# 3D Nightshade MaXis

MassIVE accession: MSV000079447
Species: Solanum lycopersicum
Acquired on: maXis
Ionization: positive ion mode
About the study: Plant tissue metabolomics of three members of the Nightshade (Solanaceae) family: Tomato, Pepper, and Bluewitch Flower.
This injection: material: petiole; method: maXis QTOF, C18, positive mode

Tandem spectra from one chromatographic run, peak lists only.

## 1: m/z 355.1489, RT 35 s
110.0606:8 117.0342:9 120.0835:4 135.0453:10 136.0758:18 145.0287:18 152.0680:7 163.0383:100 164.0421:11 164.0708:76 165.0745:10 181.0475:5 182.0809:27 183.0808:4

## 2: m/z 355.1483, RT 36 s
117.0366:5 126.0554:4 135.0453:7 136.0757:12 145.0280:14 146.0322:7 152.0704:3 163.0389:100 164.0401:10 164.0705:61 165.0732:7 182.0801:22 215.1414:3 259.1063:5

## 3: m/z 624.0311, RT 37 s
331.9507:3 351.9603:2 393.9705:3 413.9755:2 415.9698:3 455.9852:3 475.9913:5 477.9885:6 540.0048:15 541.0063:3 558.0158:6 622.0287:100 624.0319:4

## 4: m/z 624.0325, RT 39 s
331.9536:3 393.9670:4 413.9756:4 415.9723:2 455.9854:4 475.9931:4 477.9860:8 540.0058:13 541.0058:2 558.0145:4 622.0288:100 624.0325:4

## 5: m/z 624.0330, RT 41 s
393.9687:3 413.9760:3 415.9719:3 455.9839:3 475.9889:4 477.9889:6 540.0041:15 541.0048:2 558.0153:4 622.0287:100 624.0283:2

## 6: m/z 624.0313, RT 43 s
289.9388:2 331.9521:3 393.9689:5 413.9751:2 415.9707:2 455.9840:3 475.9930:3 477.9890:7 540.0042:15 558.0151:5 622.0289:100 624.0323:3

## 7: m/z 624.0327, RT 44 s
125.9915:2 331.9521:3 351.9577:2 393.9672:4 415.9720:2 455.9861:4 475.9942:5 477.9880:8 540.0046:17 541.0059:3 558.0148:6 622.0290:100 624.0312:3

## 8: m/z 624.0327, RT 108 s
331.9515:2 351.9584:3 393.9690:5 413.9763:3 415.9720:3 455.9866:3 475.9939:5 477.9882:7 540.0049:15 541.0092:2 558.0164:6 622.0285:100 624.0308:2

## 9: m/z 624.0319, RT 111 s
393.9691:4 413.9787:3 415.9703:3 455.9851:3 475.9900:5 477.9862:7 540.0046:14 541.0075:2 558.0146:4 622.0279:100 624.0295:3

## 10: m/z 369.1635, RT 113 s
126.0549:5 128.0700:5 136.0757:17 145.0294:7 163.0395:16 164.0703:100 165.0751:9 177.0551:17 182.0810:58 183.0832:5 207.0643:9 287.1004:6

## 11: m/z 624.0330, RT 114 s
393.9683:3 413.9745:3 455.9851:3 475.9902:3 477.9878:5 540.0051:14 558.0143:5 622.0284:100 624.0322:3

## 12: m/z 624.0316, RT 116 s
331.9539:3 351.9599:2 393.9689:4 413.9748:3 415.9702:4 455.9854:3 475.9931:3 477.9869:7 540.0044:16 558.0122:4 622.0293:100 624.0323:3

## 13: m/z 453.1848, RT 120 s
163.0369:8 282.0967:5 284.1115:3 297.1173:3 310.0938:6 325.1160:29 326.1192:5 343.1271:25 344.1295:6 371.1236:16 372.1233:5 385.1383:9 386.1444:3 391.1438:4 403.1473:100 404.1497:21 405.1548:3 421.1563:13

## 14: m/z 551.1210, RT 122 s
135.0437:7 145.0274:13 163.0384:100 164.0424:15 169.0168:4 189.1256:4 207.1386:6 213.0099:5 237.0051:6 249.0272:4 255.0138:4 387.0602:6 393.0485:8 405.0753:7 411.0589:18 412.0599:9 423.0822:5 429.0653:11

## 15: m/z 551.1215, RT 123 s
135.0429:5 145.0285:10 163.0384:100 164.0427:19 207.1351:5 213.0028:5 231.0182:5 255.0160:8 273.0258:6 325.0579:4 374.0711:6 387.0574:7 393.0451:13 405.0678:7 411.0564:16 412.0612:6 429.0694:12 447.0823:4

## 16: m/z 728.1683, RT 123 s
145.0285:2 163.0387:50 164.0417:4 197.0415:2 215.0513:5 355.0985:3 359.0741:2 373.1783:3 374.0716:3 377.0827:100 378.0862:10 411.0602:3 429.0632:4 585.1133:3

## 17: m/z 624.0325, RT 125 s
351.9550:3 393.9699:5 413.9738:3 455.9848:3 475.9904:3 477.9867:6 540.0050:14 558.0139:5 622.0292:100 624.0307:2

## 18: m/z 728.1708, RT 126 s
145.0285:5 163.0383:45 164.0432:6 179.0340:3 197.0404:3 215.0499:10 331.0789:3 343.1320:5 355.1018:4 359.0725:3 373.1787:7 375.1263:3 377.0823:100 378.0861:15 411.0548:3 429.0687:4 585.1086:3

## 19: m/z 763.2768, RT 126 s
163.0386:17 377.0827:10 407.0938:4 409.1078:33 409.1808:100 410.1122:7 410.1838:24 411.1898:13

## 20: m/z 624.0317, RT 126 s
331.9519:3 393.9681:3 413.9753:2 415.9710:3 455.9850:3 475.9943:3 477.9877:5 540.0035:14 541.0078:2 558.0142:4 622.0287:100 624.0321:3

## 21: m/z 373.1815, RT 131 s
145.0270:4 145.1028:5 163.0387:19 177.0554:5 191.1416:6 192.1473:5 209.1491:4 329.1522:9 371.1665:19 373.1818:100

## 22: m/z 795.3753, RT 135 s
409.1090:11 409.1814:100 410.1104:3 410.1855:20 411.1891:5

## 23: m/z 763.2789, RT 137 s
163.0392:19 203.0524:9 207.1367:6 229.1205:8 247.0588:9 343.1252:6 373.1801:9 374.1806:6 377.0858:24 377.1389:5 409.1087:72 409.1819:100 410.1132:6 410.1849:21 411.1944:19 463.1394:8

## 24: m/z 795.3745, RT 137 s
185.0406:4 247.0563:9 406.1762:4 409.1092:100 409.1807:50 410.1120:22 410.1841:10 411.1954:6 439.1624:4

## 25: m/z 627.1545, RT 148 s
177.0553:5 245.0893:6 319.0424:100 320.0456:15 624.0271:14

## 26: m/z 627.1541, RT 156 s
97.0305:6 129.0541:14 291.0977:8 303.0512:19 317.0294:7 319.0428:100 320.0470:23 624.0325:15

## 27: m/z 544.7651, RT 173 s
97.0657:9 115.0405:6 145.0482:8 166.0858:11 251.1813:6 261.1505:5 269.1905:7 448.3393:11 449.3411:6 455.1814:6 464.3273:6 478.7431:9 535.7605:15 536.2628:7 542.2407:8 543.1823:6 543.2463:6 544.7647:100

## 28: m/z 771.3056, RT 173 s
136.0762:8 138.0915:24 139.0933:7 166.0847:19 182.0806:100 183.0847:19 200.0911:7 220.0959:25 289.0789:11 299.0527:10 303.0487:18 341.0758:13 343.0945:16 373.1024:7 399.1138:6 456.1299:7 470.1487:7 508.1658:8

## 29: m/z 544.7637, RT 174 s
95.0510:3 114.0930:3 127.0382:3 145.0500:8 163.0583:3 269.1865:4 303.0475:2 448.3389:10 449.3414:4 455.1875:4 455.6886:4 464.1953:3 464.6961:3 469.7371:3 470.2404:3 535.7605:7 536.2574:6 544.7657:100

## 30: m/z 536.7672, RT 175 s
107.0881:7 145.0492:19 161.1322:18 163.0585:9 255.2100:13 414.3352:9 432.3477:8 435.2702:7 448.3405:27 457.2044:100 457.7059:45 458.2060:18 479.1367:6 526.7557:7 527.7607:51 528.2623:33 528.7658:12 536.7653:13

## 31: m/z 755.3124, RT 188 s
207.0613:6 220.0961:7 315.0949:10 341.1095:4 347.1216:11 368.0988:29 369.1061:100 370.1091:19 400.1246:29 401.1310:30 402.1342:6 476.1447:5 534.1852:15 535.1852:4 538.2185:5 566.2114:53 567.2127:11 568.2169:5

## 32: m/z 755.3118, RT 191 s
138.0915:8 207.0649:8 220.0955:13 315.0960:26 347.1200:29 348.1242:8 367.0900:11 368.0985:30 369.1062:100 370.1090:19 400.1246:29 401.1309:43 476.1431:8 534.1863:16 538.2151:11 566.2119:99 567.2137:43 568.2178:10

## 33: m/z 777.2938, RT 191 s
167.0713:9 181.0502:13 347.1018:8 369.1032:21 370.1097:9 391.0887:100 392.0913:25 422.1070:15 423.1148:80 424.1186:17 556.1653:10 557.1740:9 588.1929:77 589.1961:53 590.2019:11 620.2220:11 745.2612:9 777.2952:45

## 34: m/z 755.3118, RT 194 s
163.0748:6 207.0638:6 315.0959:12 347.1216:15 368.0984:24 369.1068:100 370.1082:20 387.1144:8 400.1244:40 401.1318:34 402.1339:7 476.1438:6 479.1901:7 528.7670:14 529.2706:8 534.1870:15 566.2118:67 567.2165:20

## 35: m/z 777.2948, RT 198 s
329.0862:6 347.0977:12 369.1065:12 390.0819:7 391.0890:100 392.0897:17 422.1073:8 423.1141:82 424.1178:22 556.1669:6 557.1728:8 574.1756:7 588.1934:57 589.1981:36 590.2015:12 620.2194:7 745.2645:7 777.2924:33

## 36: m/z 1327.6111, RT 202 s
127.0393:10 133.0486:15 145.0499:31 163.0605:27 181.1224:13 215.1774:13 259.0808:17 295.1011:19 325.1130:12 397.3087:13 399.3215:24 415.3195:100 416.3247:28 417.3336:58 418.3398:14 577.3705:18 579.3851:20 580.3901:10

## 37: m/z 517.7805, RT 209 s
97.0303:3 115.0402:7 127.0401:7 133.0502:4 145.0501:16 161.1320:3 163.0603:12 255.2101:9 259.0801:3 273.2209:3 295.1015:4 416.3526:100 417.3553:24 418.3584:4

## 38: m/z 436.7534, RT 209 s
97.0303:2 115.0403:2 127.0399:3 145.0497:7 161.1328:4 163.0601:6 255.2095:5 273.2200:4 398.3397:3 416.3519:100 417.3551:29 418.3578:5

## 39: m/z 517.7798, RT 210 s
97.0305:5 115.0401:6 127.0393:7 133.0503:5 145.0504:16 161.1326:4 163.0604:13 241.0698:3 255.2104:9 256.2136:3 259.0795:2 273.2197:4 295.1013:3 398.3414:2 416.3523:100 417.3553:28 418.3571:4

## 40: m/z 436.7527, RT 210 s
97.0306:3 115.0399:3 127.0398:3 145.0504:6 161.1329:3 163.0606:7 255.2097:6 273.2190:4 398.3419:4 416.3517:100 417.3546:30 418.3577:4

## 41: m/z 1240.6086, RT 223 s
126.1285:3 145.0495:4 161.1339:4 175.0382:7 207.0642:100 208.0675:15 255.2097:21 256.2148:4 273.2186:8 369.1160:16 370.1224:5 398.3373:5 416.3503:10 641.3274:4 784.4602:5 1222.5946:7 1223.5948:4 1240.6090:53

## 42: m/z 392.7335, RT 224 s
119.0501:9 147.0444:12 147.1168:5 161.1348:7 175.0383:43 176.0446:10 177.0540:4 207.0643:100 208.0664:10 255.2098:7 256.2109:4 273.2208:12

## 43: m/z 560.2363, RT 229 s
137.0973:10 207.0650:10 233.1526:7 275.1978:28 289.0515:6 293.2089:22 315.1927:35 357.2044:6 366.1624:10 459.2286:7 477.2487:21 493.2169:17 501.2451:13 519.2545:100 520.2613:11 528.7663:7 545.2289:6

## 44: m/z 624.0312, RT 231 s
331.9520:2 393.9691:4 413.9747:3 415.9711:2 455.9868:3 475.9931:4 477.9890:6 540.0048:13 558.0144:5 622.0290:100 624.0295:3

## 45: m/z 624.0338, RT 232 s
331.9547:2 393.9711:4 413.9767:3 415.9704:3 455.9859:2 475.9901:5 477.9878:7 540.0046:18 558.0149:4 622.0286:100 624.0349:2

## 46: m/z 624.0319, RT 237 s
331.9532:3 351.9591:2 393.9709:2 413.9758:3 415.9714:3 455.9876:3 475.9902:3 477.9887:6 540.0065:15 558.0147:4 622.0292:100 624.0355:2

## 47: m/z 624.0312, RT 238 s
207.0638:3 331.9528:2 393.9680:5 413.9767:2 416.3479:2 455.9856:3 475.9915:4 477.9872:6 540.0039:16 541.0070:2 558.0139:6 622.0294:100 624.0336:2

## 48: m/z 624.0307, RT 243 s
290.9257:2 331.9538:4 351.9601:2 393.9707:4 415.9712:3 455.9872:4 475.9927:4 477.9881:8 540.0037:15 558.0150:7 622.0289:100 624.0307:4

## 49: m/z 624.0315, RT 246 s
331.9509:2 393.9696:4 413.9761:2 415.9678:2 455.9849:3 475.9933:4 477.9865:5 540.0055:16 541.0092:2 558.0161:6 622.0289:100 624.0324:3

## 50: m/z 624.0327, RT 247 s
331.9528:3 393.9698:5 413.9762:2 415.9705:3 455.9865:3 475.9915:4 477.9876:8 540.0054:15 558.0130:5 622.0286:100 624.0317:2

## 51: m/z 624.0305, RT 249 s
393.9681:4 413.9733:3 415.9719:2 455.9859:3 475.9928:5 477.9871:7 540.0053:13 541.0082:3 558.0155:6 622.0284:100 624.0359:3

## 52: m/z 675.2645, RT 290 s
497.1795:11 498.1806:6 499.1738:6 556.1959:5 616.2158:7 617.2160:5 643.2394:25 644.2455:44 645.2424:29 646.2513:13 657.2515:32 658.2576:14 659.2559:12 675.2656:100

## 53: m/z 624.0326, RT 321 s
331.9517:2 333.9471:2 393.9695:5 395.9628:2 413.9749:2 415.9737:3 455.9888:4 475.9923:4 477.9868:6 540.0045:17 541.0047:3 558.0168:4 622.0283:100 624.0359:4

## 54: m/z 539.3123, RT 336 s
104.1098:10 146.9817:6 184.0705:6 337.2706:11 483.2477:40 484.2501:6 537.3007:100 539.3096:18

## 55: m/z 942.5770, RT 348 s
104.1090:29 184.0732:100 258.1062:6 478.3273:5 496.3386:72 497.3408:17 501.2230:5 663.2755:12 681.3455:7

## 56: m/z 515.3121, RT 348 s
104.1092:21 146.9812:16 184.0725:4 313.2714:14 459.2462:100 460.2484:8 478.3296:6

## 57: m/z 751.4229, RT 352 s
127.0390:5 283.1498:9 491.2600:29 492.2643:12 501.2278:13 749.4556:4 751.4237:100

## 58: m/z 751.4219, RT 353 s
127.0400:5 283.1496:13 491.2601:34 492.2602:7 501.2278:19 502.2342:5 751.4229:100

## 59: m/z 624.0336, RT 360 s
331.9542:2 393.9694:5 413.9764:4 415.9697:4 455.9864:5 475.9932:4 477.9869:9 540.0050:13 541.0092:4 558.0147:6 622.0291:100 624.0340:3

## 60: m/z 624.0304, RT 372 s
289.9431:2 331.9525:3 351.9590:3 393.9677:4 413.9754:4 415.9681:3 455.9831:5 475.9935:4 477.9876:8 540.0059:14 558.0139:6 622.0290:100 624.0316:4

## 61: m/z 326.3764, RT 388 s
186.2206:12 326.3769:100

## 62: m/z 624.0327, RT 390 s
331.9516:4 351.9570:3 393.9684:4 413.9740:3 415.9722:4 455.9847:4 475.9923:6 477.9879:6 540.0053:16 558.0151:5 622.0291:100 624.0323:4

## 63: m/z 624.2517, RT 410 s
331.9506:4 333.9568:2 351.9586:3 393.9680:5 413.9729:3 415.9729:5 455.9872:4 475.9895:3 477.9875:7 478.9830:3 540.0051:17 541.0109:4 545.2168:4 546.2194:2 558.0192:7 605.2396:4 606.2408:2 622.0284:100

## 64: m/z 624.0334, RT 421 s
291.9380:3 351.9582:3 393.9694:4 413.9738:2 415.9666:4 455.9859:4 475.9904:5 477.9898:8 540.0063:14 558.0140:9 622.0290:100 624.0278:2

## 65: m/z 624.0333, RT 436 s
331.9529:4 393.9706:4 413.9758:4 415.9707:3 455.9860:3 475.9929:5 477.9883:6 540.0030:15 541.0109:2 558.0156:7 622.0275:100 624.0300:3

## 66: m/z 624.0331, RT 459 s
331.9510:3 393.9698:5 413.9731:4 415.9720:3 455.9860:5 475.9950:5 477.9872:7 540.0042:17 541.0093:3 558.0161:6 622.0287:100 624.0341:2

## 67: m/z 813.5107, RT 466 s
184.0714:7 185.0468:6 243.0856:5 519.2889:45 520.2947:10 535.2853:39 536.2937:11 813.5128:100

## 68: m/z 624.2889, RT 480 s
422.2456:5 459.2158:6 477.9894:6 486.2045:6 503.2418:7 535.2681:8 540.0068:15 545.2537:100 546.2560:39 547.2599:8 564.2716:9 573.2488:32 574.2509:13 591.2540:6 605.2751:54 606.2766:26 622.0280:73 624.2878:23

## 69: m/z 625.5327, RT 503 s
107.0854:8 119.0871:7 133.1026:7 149.1355:10 159.1140:13 161.1315:7 177.1621:6 269.9359:8 455.9913:7 475.9958:8 477.9864:9 478.9863:9 540.0062:17 541.0072:9 558.0162:9 622.0280:100 623.0298:88 624.0324:22

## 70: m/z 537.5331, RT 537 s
281.2937:33 282.2774:100 283.2817:30 284.2826:7 299.3046:41 300.3062:5 537.5278:7

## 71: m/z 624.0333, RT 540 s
331.9540:3 393.9695:4 413.9756:3 415.9705:3 455.9860:4 475.9905:4 477.9879:5 540.0045:15 558.0147:5 622.0287:100 624.0303:3
